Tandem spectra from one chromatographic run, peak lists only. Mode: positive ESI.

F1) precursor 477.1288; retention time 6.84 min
mz=147.114 int=4, mz=175.110 int=100, mz=176.113 int=11, mz=326.119 int=15

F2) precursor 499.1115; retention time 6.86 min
mz=348.031 int=6, mz=348.100 int=100, mz=349.106 int=22, mz=350.102 int=6, mz=499.111 int=24

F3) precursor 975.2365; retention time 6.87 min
mz=184.076 int=13, mz=348.098 int=24, mz=349.103 int=4, mz=499.112 int=100, mz=500.109 int=29, mz=501.058 int=7, mz=501.107 int=10

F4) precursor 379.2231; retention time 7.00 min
mz=109.083 int=3, mz=135.115 int=4, mz=167.013 int=4, mz=184.074 int=4, mz=199.103 int=5, mz=202.088 int=7, mz=222.025 int=4, mz=246.030 int=5, mz=322.143 int=5, mz=323.170 int=4, mz=336.331 int=5, mz=339.196 int=6, mz=361.191 int=6, mz=363.162 int=4, mz=364.199 int=15, mz=377.254 int=7, mz=379.222 int=100

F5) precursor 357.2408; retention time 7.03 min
mz=117.063 int=4, mz=135.077 int=6, mz=137.034 int=4, mz=137.057 int=25, mz=137.095 int=9, mz=149.134 int=6, mz=165.125 int=5, mz=177.126 int=100, mz=178.130 int=20, mz=193.120 int=10, mz=281.136 int=7, mz=355.280 int=9

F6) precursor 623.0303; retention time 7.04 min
mz=125.991 int=6, mz=204.975 int=5, mz=206.968 int=5, mz=269.940 int=6, mz=287.942 int=6, mz=289.947 int=7, mz=291.931 int=7, mz=331.950 int=15, mz=333.951 int=5, mz=351.960 int=11, mz=353.959 int=7, mz=354.934 int=6, mz=393.967 int=23, mz=395.966 int=6, mz=411.976 int=5, mz=413.976 int=18, mz=415.974 int=17, mz=455.984 int=30, mz=457.975 int=7, mz=475.990 int=27, mz=477.989 int=44, mz=478.985 int=7, mz=539.883 int=5, mz=540.004 int=96, mz=540.962 int=6, mz=541.006 int=11, mz=558.018 int=34, mz=623.032 int=100

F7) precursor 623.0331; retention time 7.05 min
mz=125.986 int=5, mz=245.937 int=5, mz=269.939 int=5, mz=287.945 int=6, mz=289.944 int=6, mz=290.927 int=6, mz=291.930 int=7, mz=309.953 int=5, mz=311.946 int=4, mz=329.957 int=6, mz=331.952 int=13, mz=333.949 int=6, mz=349.964 int=6, mz=351.959 int=15, mz=353.946 int=5, mz=354.948 int=5, mz=393.972 int=25, mz=413.979 int=18, mz=415.972 int=17, mz=455.987 int=18, mz=457.986 int=8, mz=475.996 int=31, mz=477.989 int=48, mz=478.996 int=6, mz=540.006 int=100, mz=541.009 int=15, mz=558.016 int=34, mz=623.031 int=75

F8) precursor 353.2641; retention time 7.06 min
mz=124.999 int=12, mz=184.072 int=100, mz=185.075 int=7, mz=264.268 int=31, mz=265.276 int=6

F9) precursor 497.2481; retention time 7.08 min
mz=140.066 int=5, mz=184.070 int=24, mz=185.080 int=6, mz=275.149 int=13, mz=276.151 int=5, mz=300.236 int=14, mz=301.228 int=5, mz=346.234 int=100, mz=347.235 int=25, mz=497.245 int=5

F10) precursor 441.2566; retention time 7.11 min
mz=124.045 int=2, mz=163.040 int=3, mz=175.068 int=3, mz=177.117 int=3, mz=184.074 int=3, mz=192.096 int=2, mz=196.034 int=2, mz=199.097 int=3, mz=201.084 int=3, mz=219.101 int=6, mz=227.106 int=5, mz=235.045 int=3, mz=235.087 int=7, mz=236.100 int=2, mz=246.123 int=3, mz=264.133 int=10, mz=290.203 int=4, mz=309.132 int=2, mz=325.132 int=2, mz=325.173 int=4, mz=327.232 int=3, mz=339.153 int=8, mz=340.153 int=3, mz=340.198 int=5, mz=395.155 int=2, mz=395.218 int=20, mz=396.218 int=3, mz=441.257 int=100

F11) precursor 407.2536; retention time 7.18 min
mz=135.001 int=5, mz=138.058 int=4, mz=149.018 int=8, mz=178.124 int=4, mz=184.045 int=5, mz=184.075 int=23, mz=200.082 int=4, mz=239.052 int=6, mz=241.069 int=3, mz=255.165 int=4, mz=264.265 int=8, mz=273.040 int=3, mz=283.173 int=4, mz=284.173 int=7, mz=285.174 int=4, mz=300.016 int=3, mz=347.142 int=3, mz=405.162 int=4, mz=407.255 int=100

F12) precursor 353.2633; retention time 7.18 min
mz=124.998 int=17, mz=184.071 int=100, mz=264.265 int=28, mz=265.271 int=4

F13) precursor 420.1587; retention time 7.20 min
mz=122.094 int=5, mz=149.020 int=5, mz=269.087 int=5, mz=269.150 int=100, mz=270.151 int=15, mz=420.156 int=12

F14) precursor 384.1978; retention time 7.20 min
mz=136.017 int=6, mz=161.096 int=34, mz=162.104 int=10, mz=163.104 int=7, mz=164.016 int=5, mz=175.107 int=5, mz=177.130 int=7, mz=231.174 int=8, mz=233.188 int=100, mz=234.193 int=15, mz=299.200 int=7

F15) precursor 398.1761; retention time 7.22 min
mz=176.082 int=5, mz=177.090 int=26, mz=247.169 int=100, mz=248.171 int=13

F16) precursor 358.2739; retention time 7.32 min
mz=121.062 int=15, mz=177.126 int=100, mz=178.132 int=15

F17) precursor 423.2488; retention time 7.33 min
mz=128.107 int=2, mz=155.010 int=2, mz=184.073 int=2, mz=246.125 int=2, mz=253.071 int=3, mz=267.191 int=2, mz=274.216 int=3, mz=297.188 int=6, mz=298.192 int=5, mz=335.162 int=2, mz=336.206 int=2, mz=377.204 int=37, mz=378.206 int=13, mz=379.208 int=3, mz=423.246 int=100

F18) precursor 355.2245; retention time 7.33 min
mz=104.111 int=7, mz=119.051 int=11, mz=119.085 int=5, mz=124.993 int=8, mz=135.118 int=9, mz=161.128 int=6, mz=173.098 int=13, mz=177.127 int=31, mz=183.085 int=7, mz=184.073 int=100, mz=185.071 int=9, mz=201.089 int=8, mz=229.150 int=7, mz=230.162 int=12, mz=239.115 int=13, mz=239.138 int=32, mz=256.269 int=6, mz=257.149 int=10, mz=264.265 int=11, mz=265.275 int=23, mz=266.126 int=8, mz=281.080 int=7, mz=281.147 int=58, mz=282.145 int=12, mz=295.200 int=8, mz=297.176 int=5, mz=299.166 int=12, mz=332.144 int=5

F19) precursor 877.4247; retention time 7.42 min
mz=404.164 int=93, mz=405.167 int=25, mz=406.164 int=6, mz=450.205 int=100, mz=451.208 int=27, mz=452.207 int=7

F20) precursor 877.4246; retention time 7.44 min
mz=404.164 int=100, mz=405.166 int=26, mz=406.164 int=8, mz=450.205 int=82, mz=451.207 int=21, mz=452.207 int=6

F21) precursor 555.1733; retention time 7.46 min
mz=404.163 int=100, mz=405.167 int=29, mz=406.163 int=7, mz=555.172 int=59

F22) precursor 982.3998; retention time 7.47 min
mz=404.163 int=9, mz=555.172 int=100, mz=556.177 int=37, mz=557.174 int=15

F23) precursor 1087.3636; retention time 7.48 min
mz=555.173 int=100, mz=556.176 int=37, mz=557.173 int=14

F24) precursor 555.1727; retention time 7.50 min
mz=404.163 int=100, mz=405.166 int=26, mz=406.163 int=7, mz=555.171 int=60

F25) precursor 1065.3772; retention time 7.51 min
mz=231.172 int=16, mz=382.181 int=100, mz=383.184 int=24, mz=384.180 int=6, mz=533.190 int=10

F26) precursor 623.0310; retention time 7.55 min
mz=125.988 int=5, mz=247.926 int=4, mz=289.937 int=6, mz=329.954 int=5, mz=331.946 int=9, mz=332.946 int=6, mz=333.959 int=5, mz=351.959 int=9, mz=353.951 int=7, mz=391.979 int=6, mz=393.967 int=25, mz=395.966 int=6, mz=404.162 int=20, mz=413.962 int=13, mz=415.967 int=16, mz=416.961 int=5, mz=455.990 int=20, mz=457.964 int=4, mz=475.933 int=6, mz=475.989 int=20, mz=477.981 int=29, mz=478.994 int=7, mz=540.004 int=100, mz=541.014 int=10, mz=556.174 int=4, mz=558.018 int=23, mz=559.025 int=6, mz=623.032 int=99

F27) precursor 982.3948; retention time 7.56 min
mz=404.164 int=15, mz=405.169 int=9, mz=504.888 int=4, mz=555.043 int=4, mz=555.172 int=100, mz=556.178 int=32, mz=557.166 int=17, mz=558.146 int=4, mz=808.541 int=5, mz=808.581 int=5

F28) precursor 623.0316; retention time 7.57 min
mz=204.972 int=6, mz=269.935 int=8, mz=287.948 int=8, mz=289.936 int=5, mz=290.935 int=7, mz=291.934 int=7, mz=311.944 int=5, mz=329.953 int=7, mz=331.950 int=14, mz=349.966 int=5, mz=351.962 int=11, mz=353.957 int=8, mz=393.971 int=21, mz=404.167 int=18, mz=405.168 int=5, mz=413.977 int=17, mz=415.970 int=16, mz=455.988 int=22, mz=457.985 int=7, mz=475.991 int=24, mz=477.982 int=38, mz=478.978 int=5, mz=540.006 int=100, mz=541.010 int=13, mz=555.175 int=6, mz=558.021 int=30, mz=559.004 int=5, mz=623.032 int=81

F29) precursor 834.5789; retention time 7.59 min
mz=124.994 int=4, mz=146.976 int=10, mz=184.073 int=100, mz=185.077 int=7, mz=186.075 int=5, mz=208.003 int=5, mz=267.281 int=5, mz=270.979 int=4, mz=404.170 int=9, mz=406.177 int=5, mz=426.131 int=4, mz=555.167 int=19, mz=556.061 int=6, mz=556.175 int=5, mz=650.484 int=5, mz=650.579 int=4, mz=651.511 int=7, mz=652.562 int=6, mz=652.599 int=11, mz=654.612 int=5, mz=655.619 int=4, mz=776.491 int=5, mz=776.589 int=15, mz=777.540 int=5, mz=777.607 int=7

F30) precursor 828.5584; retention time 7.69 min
mz=96.054 int=5, mz=104.106 int=6, mz=109.102 int=5, mz=146.979 int=11, mz=147.082 int=4, mz=184.071 int=100, mz=185.078 int=7, mz=200.955 int=4, mz=216.926 int=8, mz=239.152 int=4, mz=395.320 int=4, mz=465.237 int=4, mz=467.278 int=4, mz=623.499 int=5, mz=645.492 int=19, mz=646.491 int=10, mz=647.506 int=7, mz=769.484 int=8

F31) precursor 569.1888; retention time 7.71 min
mz=404.162 int=31, mz=405.160 int=6, mz=418.177 int=100, mz=419.182 int=33, mz=420.181 int=10, mz=569.191 int=73

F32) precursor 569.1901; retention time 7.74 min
mz=404.142 int=5, mz=418.180 int=100, mz=419.179 int=21, mz=569.186 int=30

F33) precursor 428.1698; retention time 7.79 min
mz=161.094 int=49, mz=162.098 int=5, mz=175.112 int=20, mz=176.114 int=5, mz=231.174 int=100, mz=232.177 int=18

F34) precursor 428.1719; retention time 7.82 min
mz=147.081 int=7, mz=158.961 int=5, mz=161.095 int=100, mz=162.097 int=12, mz=175.108 int=30, mz=189.130 int=5, mz=231.172 int=100, mz=232.177 int=18, mz=385.238 int=5

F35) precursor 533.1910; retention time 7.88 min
mz=128.064 int=5, mz=147.108 int=6, mz=161.096 int=44, mz=163.108 int=5, mz=164.018 int=5, mz=175.112 int=100, mz=176.109 int=5, mz=213.093 int=5, mz=219.165 int=7, mz=231.172 int=62, mz=232.173 int=12, mz=262.951 int=4, mz=269.151 int=52, mz=270.153 int=9, mz=271.154 int=5, mz=324.185 int=4, mz=325.196 int=7, mz=326.112 int=10, mz=327.126 int=4, mz=381.264 int=12, mz=382.126 int=6, mz=382.191 int=27, mz=382.231 int=4, mz=382.271 int=5, mz=383.188 int=6, mz=384.175 int=6, mz=403.218 int=4

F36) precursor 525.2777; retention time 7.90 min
mz=135.004 int=5, mz=231.185 int=5, mz=303.182 int=11, mz=372.288 int=6, mz=374.265 int=100, mz=375.270 int=27, mz=376.261 int=7

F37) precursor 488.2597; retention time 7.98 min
mz=136.017 int=7, mz=147.073 int=6, mz=147.116 int=9, mz=161.093 int=54, mz=175.110 int=30, mz=231.172 int=100, mz=232.144 int=7, mz=232.178 int=21, mz=269.155 int=15, mz=337.218 int=6, mz=337.257 int=12, mz=338.247 int=4, mz=382.180 int=7

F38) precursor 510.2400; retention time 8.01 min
mz=247.096 int=4, mz=276.046 int=3, mz=283.242 int=3, mz=359.232 int=58, mz=360.234 int=11, mz=398.124 int=4, mz=438.131 int=4, mz=456.759 int=3, mz=510.236 int=100

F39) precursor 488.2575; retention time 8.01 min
mz=119.048 int=4, mz=133.099 int=6, mz=161.095 int=86, mz=162.097 int=7, mz=175.111 int=34, mz=213.082 int=6, mz=225.125 int=7, mz=231.173 int=100, mz=232.176 int=21, mz=270.055 int=5, mz=337.249 int=27, mz=338.257 int=9, mz=382.179 int=7

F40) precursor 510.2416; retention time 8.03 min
mz=283.260 int=4, mz=290.210 int=11, mz=291.217 int=5, mz=359.125 int=4, mz=359.230 int=75, mz=360.237 int=17, mz=398.124 int=5, mz=510.241 int=100

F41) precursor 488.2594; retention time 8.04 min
mz=119.047 int=7, mz=161.094 int=89, mz=162.099 int=10, mz=175.111 int=41, mz=176.113 int=5, mz=225.125 int=6, mz=231.172 int=100, mz=232.177 int=19, mz=270.056 int=5, mz=337.251 int=28, mz=338.256 int=7, mz=382.185 int=13

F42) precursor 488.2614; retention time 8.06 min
mz=105.069 int=5, mz=133.101 int=4, mz=161.095 int=81, mz=162.099 int=12, mz=175.111 int=35, mz=176.112 int=10, mz=225.110 int=4, mz=231.120 int=4, mz=231.174 int=100, mz=232.178 int=17, mz=233.168 int=5, mz=337.249 int=23, mz=338.246 int=4, mz=382.176 int=11

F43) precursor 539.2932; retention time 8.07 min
mz=161.095 int=4, mz=314.247 int=11, mz=317.186 int=5, mz=388.283 int=100, mz=389.285 int=36, mz=390.289 int=4, mz=404.169 int=4, mz=539.294 int=7

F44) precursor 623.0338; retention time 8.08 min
mz=161.079 int=6, mz=161.100 int=6, mz=231.168 int=8, mz=287.942 int=7, mz=289.943 int=8, mz=290.930 int=6, mz=291.932 int=6, mz=309.953 int=6, mz=331.948 int=13, mz=333.946 int=6, mz=351.952 int=9, mz=353.965 int=6, mz=382.175 int=8, mz=393.960 int=22, mz=395.962 int=11, mz=413.968 int=18, mz=415.970 int=13, mz=455.989 int=28, mz=457.987 int=11, mz=475.987 int=18, mz=476.988 int=8, mz=477.984 int=43, mz=539.881 int=7, mz=540.001 int=98, mz=540.943 int=6, mz=541.006 int=9, mz=558.018 int=43, mz=623.030 int=100

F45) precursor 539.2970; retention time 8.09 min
mz=135.004 int=4, mz=162.059 int=5, mz=200.951 int=15, mz=247.185 int=4, mz=314.250 int=8, mz=315.253 int=5, mz=316.205 int=4, mz=317.164 int=5, mz=317.202 int=8, mz=360.251 int=7, mz=374.254 int=6, mz=388.193 int=8, mz=388.282 int=100, mz=389.288 int=18, mz=390.289 int=5, mz=404.161 int=14, mz=405.154 int=4, mz=536.586 int=5, mz=536.621 int=5, mz=539.294 int=6

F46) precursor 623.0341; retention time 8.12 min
mz=125.990 int=6, mz=245.940 int=8, mz=247.930 int=7, mz=287.946 int=10, mz=289.946 int=13, mz=290.929 int=8, mz=309.946 int=8, mz=329.955 int=6, mz=331.943 int=12, mz=333.945 int=9, mz=349.967 int=8, mz=351.965 int=10, mz=353.956 int=7, mz=393.971 int=21, mz=395.963 int=8, mz=413.971 int=12, mz=414.982 int=5, mz=415.972 int=16, mz=455.990 int=19, mz=457.985 int=8, mz=475.922 int=6, mz=475.995 int=23, mz=477.991 int=41, mz=540.008 int=100, mz=541.007 int=13, mz=558.017 int=30, mz=559.013 int=8, mz=623.035 int=74

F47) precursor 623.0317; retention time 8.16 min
mz=125.993 int=6, mz=226.949 int=12, mz=269.928 int=8, mz=289.940 int=8, mz=290.929 int=10, mz=311.943 int=6, mz=329.968 int=7, mz=331.950 int=10, mz=333.945 int=7, mz=351.961 int=13, mz=353.956 int=7, mz=393.968 int=26, mz=395.971 int=10, mz=413.970 int=17, mz=414.972 int=7, mz=415.971 int=16, mz=416.966 int=7, mz=455.994 int=23, mz=457.984 int=11, mz=475.991 int=24, mz=477.987 int=40, mz=478.971 int=12, mz=539.895 int=9, mz=540.007 int=100, mz=540.987 int=7, mz=541.023 int=11, mz=558.012 int=28, mz=623.037 int=95

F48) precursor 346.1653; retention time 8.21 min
mz=95.084 int=4, mz=109.096 int=9, mz=123.114 int=11, mz=167.993 int=100, mz=168.993 int=6, mz=169.990 int=7, mz=208.025 int=25, mz=234.038 int=5, mz=346.165 int=11

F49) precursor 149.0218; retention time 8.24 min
mz=105.049 int=8, mz=109.001 int=5, mz=111.033 int=10, mz=121.028 int=100, mz=122.028 int=16, mz=132.076 int=5, mz=135.111 int=6, mz=149.020 int=63

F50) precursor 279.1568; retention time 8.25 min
mz=121.027 int=10, mz=121.043 int=7, mz=149.022 int=100, mz=150.025 int=14, mz=177.158 int=4, mz=219.173 int=4

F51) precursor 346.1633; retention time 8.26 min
mz=109.099 int=8, mz=123.115 int=15, mz=137.130 int=5, mz=165.974 int=4, mz=167.993 int=100, mz=168.999 int=8, mz=169.990 int=8, mz=208.022 int=30, mz=209.029 int=6, mz=234.041 int=7, mz=346.161 int=14

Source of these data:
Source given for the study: animalia
Mass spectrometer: maXis
Preparation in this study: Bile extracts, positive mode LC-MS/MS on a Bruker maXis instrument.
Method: positive mode LC-MS/MS, maXis
Material: bile
Study: Bile Extracts from over 1600 animals Positive mode
